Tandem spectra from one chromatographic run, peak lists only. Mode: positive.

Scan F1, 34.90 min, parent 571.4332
m/z:371.2316 | height:100
m/z:571.4327 | height:76
m/z:569.4263 | height:66
m/z:568.5727 | height:63
m/z:297.3054 | height:43
m/z:553.4238 | height:41
m/z:385.3737 | height:36
m/z:569.5857 | height:36
m/z:419.2189 | height:33
m/z:283.1890 | height:32

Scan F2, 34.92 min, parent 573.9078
m/z:133.0886 | height:100
m/z:354.2236 | height:92
m/z:529.3631 | height:81
m/z:402.3124 | height:78
m/z:571.6121 | height:73
m/z:503.3102 | height:60
m/z:109.0970 | height:59
m/z:372.2335 | height:59
m/z:425.3373 | height:55
m/z:477.3053 | height:54

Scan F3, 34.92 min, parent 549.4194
m/z:298.3474 | height:100
m/z:547.4962 | height:62
m/z:133.0807 | height:37
m/z:299.3622 | height:26
m/z:546.5129 | height:23
m/z:341.3395 | height:20
m/z:343.3282 | height:17
m/z:353.2198 | height:16
m/z:547.3535 | height:16
m/z:105.0786 | height:15

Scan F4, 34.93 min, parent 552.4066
m/z:550.6238 | height:100
m/z:298.3396 | height:11
m/z:299.3466 | height:7
m/z:535.4597 | height:6

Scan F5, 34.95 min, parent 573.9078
m/z:571.4410 | height:100
m/z:529.3676 | height:39
m/z:327.1944 | height:34
m/z:418.9530 | height:34
m/z:403.3722 | height:32
m/z:277.2130 | height:29
m/z:269.2522 | height:27
m/z:95.0832 | height:26
m/z:309.1915 | height:26
m/z:491.4216 | height:25

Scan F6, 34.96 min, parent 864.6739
m/z:341.3369 | height:100
m/z:298.2479 | height:42
m/z:283.2881 | height:31
m/z:327.2515 | height:30
m/z:516.4653 | height:25
m/z:853.5866 | height:24
m/z:429.3199 | height:19
m/z:487.3161 | height:18
m/z:496.4096 | height:18
m/z:284.2946 | height:16

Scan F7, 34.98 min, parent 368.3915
m/z:366.3132 | height:100
m/z:351.2935 | height:29
m/z:317.1653 | height:24
m/z:339.1588 | height:24
m/z:312.1635 | height:23
m/z:273.1456 | height:20
m/z:296.1954 | height:20
m/z:270.2958 | height:19
m/z:326.1904 | height:15
m/z:282.1302 | height:14

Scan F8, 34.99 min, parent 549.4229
m/z:298.3406 | height:100
m/z:547.4883 | height:39
m/z:299.3493 | height:27
m/z:535.4560 | height:20
m/z:546.5081 | height:20
m/z:547.3463 | height:16
m/z:341.3258 | height:16
m/z:105.0632 | height:15
m/z:525.2885 | height:15
m/z:421.2239 | height:13

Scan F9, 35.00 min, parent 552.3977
m/z:550.6252 | height:100
m/z:298.3446 | height:12
m/z:95.0808 | height:4
m/z:549.5207 | height:3
m/z:299.3455 | height:3

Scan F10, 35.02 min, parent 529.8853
m/z:527.5248 | height:100
m/z:525.2777 | height:91
m/z:130.1565 | height:64
m/z:388.2838 | height:42
m/z:102.1256 | height:41
m/z:371.1516 | height:40
m/z:493.3667 | height:40
m/z:320.2157 | height:37
m/z:401.2364 | height:37
m/z:476.4066 | height:35

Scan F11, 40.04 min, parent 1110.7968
m/z:430.9127 | height:100
m/z:838.8371 | height:45
m/z:566.8878 | height:29
m/z:702.8649 | height:20
m/z:158.9646 | height:8
m/z:431.9218 | height:5
m/z:839.8341 | height:5
m/z:974.8035 | height:5
m/z:703.8610 | height:3
m/z:294.9394 | height:3

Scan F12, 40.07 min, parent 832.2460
m/z:355.0656 | height:100
m/z:356.0648 | height:85
m/z:357.0620 | height:55
m/z:300.0674 | height:46
m/z:301.0561 | height:39
m/z:299.0571 | height:33
m/z:285.0097 | height:26
m/z:429.0870 | height:26
m/z:281.0526 | height:22
m/z:286.0182 | height:21

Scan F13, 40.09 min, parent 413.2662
m/z:301.1357 | height:100
m/z:103.0482 | height:49
m/z:343.1513 | height:36
m/z:333.2289 | height:31
m/z:320.0964 | height:30
m/z:299.1531 | height:29
m/z:299.9513 | height:28
m/z:395.3491 | height:24
m/z:301.7562 | height:23
m/z:302.1390 | height:20

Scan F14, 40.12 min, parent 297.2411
m/z:297.2379 | height:100
m/z:295.1537 | height:22
m/z:265.1112 | height:21
m/z:275.0247 | height:7

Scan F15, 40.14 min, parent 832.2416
m/z:355.0658 | height:100
m/z:356.0667 | height:88
m/z:357.0780 | height:42
m/z:832.2302 | height:42
m/z:358.0659 | height:38
m/z:430.9087 | height:36
m/z:300.0623 | height:33
m/z:299.0587 | height:32
m/z:344.9637 | height:27
m/z:503.0926 | height:25

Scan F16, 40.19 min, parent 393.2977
m/z:393.2930 | height:100
m/z:315.1568 | height:19
m/z:349.2399 | height:13
m/z:299.1590 | height:12
m/z:292.0682 | height:9
m/z:391.4302 | height:9
m/z:281.1588 | height:8
m/z:331.1633 | height:8
m/z:391.2551 | height:8
m/z:149.0355 | height:7

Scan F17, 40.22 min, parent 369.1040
m/z:329.1680 | height:100
m/z:111.0461 | height:87
m/z:123.1095 | height:51
m/z:112.0887 | height:41
m/z:98.0448 | height:38
m/z:130.0170 | height:38
m/z:156.9060 | height:38
m/z:292.1704 | height:32
m/z:126.0093 | height:28
m/z:355.2501 | height:25

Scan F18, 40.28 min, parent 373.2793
m/z:371.1573 | height:100
m/z:371.2565 | height:80
m/z:355.2588 | height:62
m/z:108.0430 | height:41
m/z:337.2361 | height:41
m/z:315.2105 | height:38
m/z:101.0022 | height:37
m/z:333.0528 | height:36
m/z:129.0500 | height:35
m/z:302.0680 | height:33

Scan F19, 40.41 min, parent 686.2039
m/z:429.0870 | height:100
m/z:430.0861 | height:50
m/z:684.2054 | height:47
m/z:431.0882 | height:39
m/z:355.0647 | height:35
m/z:359.0236 | height:23
m/z:686.1989 | height:21
m/z:299.0656 | height:11
m/z:357.0592 | height:11
m/z:356.0631 | height:10

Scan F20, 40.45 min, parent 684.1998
m/z:429.0864 | height:100
m/z:430.0846 | height:36
m/z:684.2004 | height:36
m/z:355.0651 | height:34
m/z:431.0878 | height:22
m/z:359.0310 | height:19
m/z:356.0680 | height:17
m/z:299.0635 | height:16
m/z:285.0089 | height:8
m/z:342.9967 | height:7

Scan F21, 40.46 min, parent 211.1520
m/z:98.0579 | height:100
m/z:115.0508 | height:72
m/z:140.0496 | height:71
m/z:89.0310 | height:19
m/z:92.0498 | height:16
m/z:154.0868 | height:16
m/z:114.1068 | height:15
m/z:95.0838 | height:15
m/z:123.0540 | height:14
m/z:111.0894 | height:14

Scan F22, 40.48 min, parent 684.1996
m/z:429.0876 | height:100
m/z:430.0822 | height:72
m/z:684.2047 | height:51
m/z:431.0860 | height:35
m/z:355.0688 | height:30
m/z:356.0707 | height:20
m/z:359.0270 | height:19
m/z:299.0613 | height:15
m/z:285.0039 | height:12
m/z:295.1085 | height:9

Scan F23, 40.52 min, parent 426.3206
m/z:385.2965 | height:100
m/z:293.1478 | height:95
m/z:312.1653 | height:95
m/z:290.0699 | height:86
m/z:121.0587 | height:79
m/z:313.2286 | height:77
m/z:385.1695 | height:75
m/z:310.0670 | height:71
m/z:321.2004 | height:71
m/z:373.2578 | height:68

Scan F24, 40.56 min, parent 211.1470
m/z:115.0536 | height:100
m/z:98.0526 | height:76
m/z:91.0586 | height:24
m/z:94.0626 | height:22
m/z:95.0782 | height:22
m/z:97.0652 | height:19
m/z:114.0847 | height:18
m/z:138.1276 | height:17
m/z:109.0745 | height:17
m/z:100.0786 | height:16

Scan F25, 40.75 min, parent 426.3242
m/z:355.2548 | height:100
m/z:248.0492 | height:35
m/z:271.9693 | height:32
m/z:301.1306 | height:30
m/z:333.0178 | height:25
m/z:265.9531 | height:24
m/z:333.1593 | height:24
m/z:356.2480 | height:24
m/z:225.2205 | height:21
m/z:281.1438 | height:20

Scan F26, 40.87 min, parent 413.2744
m/z:413.2687 | height:100
m/z:302.1391 | height:19
m/z:307.2263 | height:16
m/z:366.9131 | height:16
m/z:373.8524 | height:13
m/z:329.0552 | height:12
m/z:331.1487 | height:12
m/z:333.0553 | height:10
m/z:285.0327 | height:9
m/z:268.1204 | height:9

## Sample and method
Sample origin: Streptomyces
Acquired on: GCT
Setting: marine sponge-associated
Material: bacterial culture isolated from marine sponge
Dataset: Streptomyces from around Sabang island
MassIVE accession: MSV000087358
